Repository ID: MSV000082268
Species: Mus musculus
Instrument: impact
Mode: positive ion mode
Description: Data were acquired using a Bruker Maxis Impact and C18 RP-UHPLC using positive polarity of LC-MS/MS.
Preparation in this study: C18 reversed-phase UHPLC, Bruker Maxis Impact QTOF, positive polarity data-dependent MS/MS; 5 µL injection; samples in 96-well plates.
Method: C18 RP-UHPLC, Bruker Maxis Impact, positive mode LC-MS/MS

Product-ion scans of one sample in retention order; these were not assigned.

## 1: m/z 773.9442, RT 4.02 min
          MZ    abundance
=========================
     480.277          999
     462.267          516
     126.021          333
     481.281          310
     337.252          185
     355.263          145
     463.269          144
     498.288          113
     482.279           89
     338.256           56

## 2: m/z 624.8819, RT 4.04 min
          MZ    abundance
=========================
     622.034          999
     169.135          282
     197.130          167
     623.037          160
     229.156          130
     540.010          121
     624.882           53
     477.993           46
     558.022           39
     170.137           32

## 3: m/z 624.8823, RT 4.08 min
          MZ    abundance
=========================
     622.034          999
     623.037          153
     540.011          114
     169.135           65
     558.020           44
     197.130           42
     477.992           42
     229.155           25
     120.081           24
     393.975           24

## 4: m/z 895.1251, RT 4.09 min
          MZ    abundance
=========================
     640.372          999
     601.340          907
     392.196          667
     323.175          432
     410.208          424
     641.376          339
     491.264          292
     602.343          255
     526.274          246
     685.832          240

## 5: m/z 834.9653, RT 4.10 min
          MZ    abundance
=========================
     292.132          999
     136.076          731
     834.967          699
     421.176          661
     229.157          654
     181.098          428
     624.882          319
     625.382          246
     169.134          229
     197.129          222

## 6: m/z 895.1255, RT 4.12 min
          MZ    abundance
=========================
     640.373          999
     392.196          691
     323.175          470
     410.208          447
     641.376          350
     491.266          295
     526.276          252
     395.233          228
     120.082          228
     602.325          225

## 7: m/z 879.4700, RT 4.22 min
          MZ    abundance
=========================
     525.239          999
     526.242          318
     879.470          240
     360.159          219
     245.131          194
     355.237          191
     217.135          174
     653.299          110
     199.182           98
     227.177           96

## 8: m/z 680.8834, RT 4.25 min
          MZ    abundance
=========================
     229.157          999
     217.084          162
     230.159          138
     110.072           83
     189.089           82
     316.154           60
     251.152           57
      70.066           54
     672.325           53
     171.077           48

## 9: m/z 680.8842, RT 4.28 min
          MZ    abundance
=========================
     229.157          999
     217.083          171
     230.160          135
     110.072           96
     189.089           84
     251.152           67
     559.240           56
     672.326           54
     316.153           52
      70.066           51

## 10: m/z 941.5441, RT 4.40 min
          MZ    abundance
=========================
     941.544          999
     292.132          819
     421.175          636
     136.076          407
     441.311          280
     181.098          263
     730.958          215
     730.383          200
     825.960          191
     231.172          163

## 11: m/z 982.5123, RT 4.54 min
          MZ    abundance
=========================
     428.217          999
     505.209          551
     442.234          535
     480.282          296
     473.279          281
     429.220          275
     331.164          270
     323.175          216
     120.081          209
     289.181          177

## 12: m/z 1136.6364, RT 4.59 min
          MZ    abundance
=========================
     601.340          999
     602.343          341
     455.269          136
    1032.617          104
     342.184           87
     147.077           84
     260.163           77
     638.356           73
     700.408           69
     603.344           67

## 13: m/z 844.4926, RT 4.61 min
          MZ    abundance
=========================
     342.242          999
     187.146          863
     215.141          427
     211.146          378
     183.151          326
     343.245          199
     844.493          198
     431.218          167
     245.188          113
     188.148          100

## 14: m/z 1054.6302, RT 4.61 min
          MZ    abundance
=========================
    1054.631          999
     647.346          579
     292.132          328
     227.178          299
     421.176          294
     441.312          257
     518.302          217
     136.076          198
     648.350          193
     199.183          169

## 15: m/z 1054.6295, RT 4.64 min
          MZ    abundance
=========================
    1054.631          999
     647.346          930
     292.131          618
     227.177          530
     421.175          517
     441.310          392
     136.076          365
     648.347          321
     518.302          311
     534.261          290

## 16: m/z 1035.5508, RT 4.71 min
          MZ    abundance
=========================
     640.372          999
     392.196          579
     323.174          438
     410.206          360
     641.374          350
     491.264          288
     395.234          217
     526.274          200
     120.081          195
     673.342          171

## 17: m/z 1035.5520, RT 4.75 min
          MZ    abundance
=========================
     640.372          999
     392.195          573
     410.208          398
     323.174          379
     641.375          351
     491.266          318
     120.081          213
     526.275          202
     395.231          165
     673.342          158

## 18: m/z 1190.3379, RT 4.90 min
          MZ    abundance
=========================
     601.339          999
     602.342          343
     640.371          184
    1032.615          176
     216.100          132
     340.164          125
     455.271          110
    1033.620          107
     300.194           95
     638.356           87

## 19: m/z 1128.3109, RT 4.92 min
          MZ    abundance
=========================
     615.355          999
     616.358          285
    1032.616          203
     161.093          188
     455.271          174
     340.165          151
     638.356          151
     274.178          132
    1033.628          123
     342.185          107

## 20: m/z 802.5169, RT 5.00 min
          MZ    abundance
=========================
     390.243          999
     282.184          465
     245.130          404
     300.195          292
     217.135          282
     391.246          258
     293.188          221
     413.279          129
     385.286          126
     802.516          122

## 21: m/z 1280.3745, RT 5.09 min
          MZ    abundance
=========================
     489.242          999
     583.330          838
     326.175          556
     638.358          427
     227.104          403
    1071.562          357
     584.332          317
     263.144          292
    1032.616          257
    1072.573          216

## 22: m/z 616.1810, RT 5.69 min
          MZ    abundance
=========================
     616.180          999
     557.166          318
     558.169          160
     614.184           77
     559.176           34
     555.173           22
     129.102           19
     498.155           18
     540.008           18
     475.992           10

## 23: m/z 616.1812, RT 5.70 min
          MZ    abundance
=========================
     616.181          999
     557.166          331
     558.172          112
     614.187           73
     555.171           31
     540.006           28
     559.173           26
     558.011           16
     498.156           16
     129.103           14

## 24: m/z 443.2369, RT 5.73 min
          MZ    abundance
=========================
     443.236          999
     399.175          121
     400.175           20

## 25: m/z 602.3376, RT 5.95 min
          MZ    abundance
=========================
     286.071          999
     243.029          252
     207.007          202
     225.017          170
     507.269          153
     268.058          130
     171.007           93
     109.030           91
      98.985           79
     287.075           61

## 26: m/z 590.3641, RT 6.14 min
          MZ    abundance
=========================
     179.049          999
     308.093          794
     162.023          459
     233.060          343
     309.096          126
     130.049           94
     240.270           94
     245.061           85
      76.022           79
     291.067           77

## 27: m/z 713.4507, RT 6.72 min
          MZ    abundance
=========================
     713.450          999
     277.221           12

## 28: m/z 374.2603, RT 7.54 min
          MZ    abundance
=========================
     337.207          999
     149.012          485
     131.002          351
     167.023          244
     338.208          238
     319.198          174
     263.238          135
     355.218          130
     223.051           98
     206.124           86

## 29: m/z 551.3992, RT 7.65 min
          MZ    abundance
=========================
     374.260          999
     337.207          735
     374.760          559
     206.126          381
     149.013          351
     197.120          318
     243.144          233
     338.208          203
     375.262          184
     319.196          145

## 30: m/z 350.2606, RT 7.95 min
          MZ    abundance
=========================
     331.218          999
     313.206          455
     149.012          337
     131.001          283
     223.050          250
     167.023          200
     112.030          175
     332.224          145
     295.197          121
     314.211           67

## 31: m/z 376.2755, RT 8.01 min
          MZ    abundance
=========================
     339.223          999
     149.013          381
     357.234          351
     112.029          307
     223.050          285
     131.000          178
     340.228          130
     167.024          121
     321.213          110
     244.152           95

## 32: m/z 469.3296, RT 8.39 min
          MZ    abundance
=========================
     187.037          999
     368.353          226
     469.328          196
     311.295          109
     188.039           91
     205.047           51

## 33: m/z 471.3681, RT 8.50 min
          MZ    abundance
=========================
     471.369          999
     187.038          143
     368.351           88
     468.451           58
     360.292           53
